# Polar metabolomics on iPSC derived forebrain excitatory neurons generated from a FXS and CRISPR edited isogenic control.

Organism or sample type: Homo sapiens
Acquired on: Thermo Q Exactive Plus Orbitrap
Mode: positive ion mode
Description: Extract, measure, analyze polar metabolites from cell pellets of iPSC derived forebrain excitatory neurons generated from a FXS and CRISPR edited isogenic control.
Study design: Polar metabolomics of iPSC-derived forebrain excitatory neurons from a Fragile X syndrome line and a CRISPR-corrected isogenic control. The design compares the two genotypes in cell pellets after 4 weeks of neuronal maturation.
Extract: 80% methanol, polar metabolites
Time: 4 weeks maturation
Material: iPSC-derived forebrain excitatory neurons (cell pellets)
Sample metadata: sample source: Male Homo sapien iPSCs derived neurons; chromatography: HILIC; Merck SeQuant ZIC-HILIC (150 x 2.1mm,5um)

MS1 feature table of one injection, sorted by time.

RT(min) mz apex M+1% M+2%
6.08 132.121 1.8e5 - -
6.08 157.076 1.8e5 - -
6.08 216.066 1.4e5 - -
6.08 139.087 1.3e5 - -
6.08 161.096 1.1e5 - -
6.08 169.097 8.8e4 - -
6.08 116.107 7.1e4 - -
6.08 144.113 6.7e4 - -
6.08 150.066 6.5e4 - -
6.08 149.071 5.5e4 - -
6.08 155.093 5.3e4 - -
6.08 113.082 4.6e4 - -
6.08 99.067 4.3e4 - -
6.08 135.067 3.8e4 - -
6.08 144.993 3.8e4 - -
6.10 440.094 1.9e5 - -
6.10 175.087 9.5e4 - -
6.10 462.076 8.6e4 - -
6.10 192.024 5.4e4 - -
6.10 420.117 4.6e4 - -
6.10 108.069 4.3e4 - -
6.13 259.190 5.5e4 - -
6.13 284.207 5.1e4 - -
6.13 180.113 4.1e4 - -
6.13 237.164 3.2e4 - -
6.15 145.076 1.1e5 - -
6.15 183.092 1.1e5 - -
6.15 124.041 6.3e4 - -
6.15 167.118 5.7e4 - -
6.15 238.144 4.1e4 - -
6.15 161.092 4.1e4 - -
6.15 203.082 4.0e4 - -
6.15 132.066 3.8e4 - -
6.15 180.044 3.7e4 - -
6.17 188.092 3.0e5 - -
6.17 277.199 2.1e5 - -
6.17 419.116 2.0e5 - -
6.17 138.055 1.6e5 - -
6.17 173.071 1.1e5 - -
6.17 89.108 1.1e5 - -
6.17 405.199 9.3e4 36 -
6.17 121.040 8.1e4 - -
6.17 100.051 6.5e4 - -
6.17 193.108 6.0e4 - -
6.17 203.121 4.9e4 - -
6.17 120.056 4.9e4 - -
6.17 135.081 4.5e4 - -
6.17 174.055 3.7e4 - -
6.17 114.075 3.6e4 - -
6.17 212.139 3.5e4 - -
6.17 113.060 3.2e4 - -
6.20 266.074 6.9e4 - -
6.20 388.342 3.5e4 - -
6.20 116.082 3.5e4 - -
6.20 207.018 3.5e4 - -
6.20 210.196 3.3e4 - -
6.20 133.101 3.2e4 - -
6.20 189.113 3.0e4 - -
6.22 169.076 2.1e5 - -
6.22 112.051 2.1e5 - -
6.22 118.082 1.1e5 - -
6.22 97.040 9.1e4 - -
6.22 207.101 7.9e4 - -
6.22 147.055 6.2e4 - -
6.25 149.082 1.2e5 - -
6.25 117.066 8.8e4 - -
6.25 176.092 7.7e4 - -
6.25 194.103 5.7e4 - -
6.25 166.064 4.6e4 - -
6.27 114.066 1.4e5 - -
6.27 144.928 9.0e4 - -
6.27 167.093 8.9e4 - -
6.27 170.092 8.0e4 - -
6.27 244.092 4.6e4 - -
6.27 238.180 3.8e4 - -
6.27 152.107 3.7e4 - -
6.27 141.077 3.3e4 - -
6.27 184.181 3.0e4 - -
6.27 224.139 2.6e4 - -
6.30 158.081 5.7e4 - -
6.30 162.929 5.4e4 - -
6.30 120.972 5.0e4 - -
6.30 178.097 4.8e4 - -
6.30 179.118 4.7e4 - -
6.30 96.056 3.9e4 - -
6.30 89.060 3.4e4 - -
6.30 189.066 3.2e4 - -
6.32 231.097 2.9e5 - -
6.32 160.060 9.8e4 - -
6.32 122.007 5.2e4 - -
6.32 168.946 4.8e4 - -
6.32 184.133 4.0e4 - -
6.32 111.067 4.0e4 - -
6.32 290.034 3.8e4 - -
6.34 162.112 3.3e5 - -
6.34 282.119 1.2e5 - -
6.34 212.033 9.7e4 - -
6.34 157.989 9.5e4 - -
6.34 166.975 6.6e4 - -
6.34 115.964 4.3e4 - -
6.34 172.170 4.1e4 - -
6.34 136.950 4.0e4 - -
6.34 104.037 3.1e4 - -
6.37 115.123 3.9e5 - -
6.37 137.082 1.8e5 - -
6.37 166.097 1.3e5 - -
6.37 193.118 1.2e5 - -
6.37 175.098 8.1e4 - -
6.37 186.944 7.8e4 - -
6.37 139.098 7.0e4 - -
6.37 416.373 6.9e4 - -
6.37 154.123 6.3e4 - -
6.37 138.091 5.8e4 - -
6.37 274.057 4.8e4 - -
6.37 71.061 4.7e4 - -
6.37 206.093 4.6e4 - -
6.37 275.091 4.2e4 - -
6.37 173.092 4.1e4 - -
6.37 166.134 4.1e4 - -
6.39 87.092 1.5e5 - -
6.39 87.056 1.1e5 - -
6.39 187.108 1.0e5 - -
6.39 202.922 8.5e4 - -
6.39 164.082 8.2e4 - -
6.39 228.085 8.0e4 - -
6.39 137.059 7.6e4 - -
6.39 124.076 7.2e4 - -
6.39 166.107 6.4e4 - -
6.39 185.071 6.0e4 - -
6.39 153.077 5.7e4 - -
6.39 178.108 5.2e4 - -
6.39 234.918 5.1e4 - -
6.39 84.056 4.9e4 - -
6.39 393.297 4.8e4 - -
6.39 220.119 4.7e4 - -
6.39 236.164 4.7e4 - -
6.39 189.113 4.3e4 - -
6.39 303.123 4.1e4 - -
6.42 128.082 1.1e5 - -
6.42 147.076 1.1e5 - -
6.42 141.051 9.9e4 - -
6.42 119.086 9.1e4 - -
6.42 122.081 9.0e4 - -
6.42 163.112 7.8e4 - -
6.42 225.196 6.7e4 - -
6.42 137.984 6.2e4 - -
6.42 105.066 6.0e4 - -
6.42 142.098 5.8e4 - -
6.42 153.066 5.3e4 - -
6.42 170.081 4.5e4 - -
6.42 222.098 4.2e4 - -
6.44 141.066 1.9e5 - -
6.44 220.133 1.2e5 - -
6.44 150.077 1.1e5 - -
6.44 236.149 8.2e4 - -
6.44 126.055 7.6e4 - -
6.44 98.080 4.1e4 - -
6.44 149.096 4.1e4 - -
6.44 150.091 3.7e4 - -
6.47 174.039 1.5e5 - -
6.47 220.040 1.3e5 - -
6.47 152.057 1.2e5 - -
6.47 221.074 1.1e5 - -
6.47 110.060 7.3e4 - -
6.47 115.050 6.8e4 - -
6.47 229.118 4.5e4 - -
6.47 82.014 4.2e4 - -
6.47 208.170 4.0e4 - -
6.47 335.157 3.5e4 - -
6.47 124.112 3.4e4 - -
6.49 202.043 1.0e5 - -
6.49 133.076 8.1e4 - -
6.49 319.109 7.3e4 - -
6.49 234.185 6.5e4 - -
6.49 250.093 6.3e4 - -
6.49 220.097 5.4e4 - -
6.49 166.123 5.4e4 - -
6.49 231.134 3.6e4 - -
6.49 291.123 3.1e4 - -
6.49 182.081 3.0e4 - -
6.51 118.081 2.2e5 - -
6.51 146.980 2.0e5 - -
6.51 134.081 8.7e4 - -
6.51 335.086 6.5e4 - -
6.51 131.082 6.4e4 - -
6.51 100.040 5.9e4 - -
6.51 165.077 5.7e4 - -
6.51 177.077 5.0e4 - -
6.51 300.195 5.0e4 - -
6.51 163.133 4.6e4 - -
6.51 283.165 4.1e4 - -
6.51 180.129 4.0e4 - -
6.51 163.087 3.4e4 - -
6.51 157.080 2.9e4 - -
6.54 123.055 2.9e5 - -
6.54 148.097 1.7e5 - -
6.54 160.097 1.7e5 - -
6.54 118.093 1.3e5 - -
6.54 195.088 1.3e5 - -
6.54 237.052 1.2e5 - -
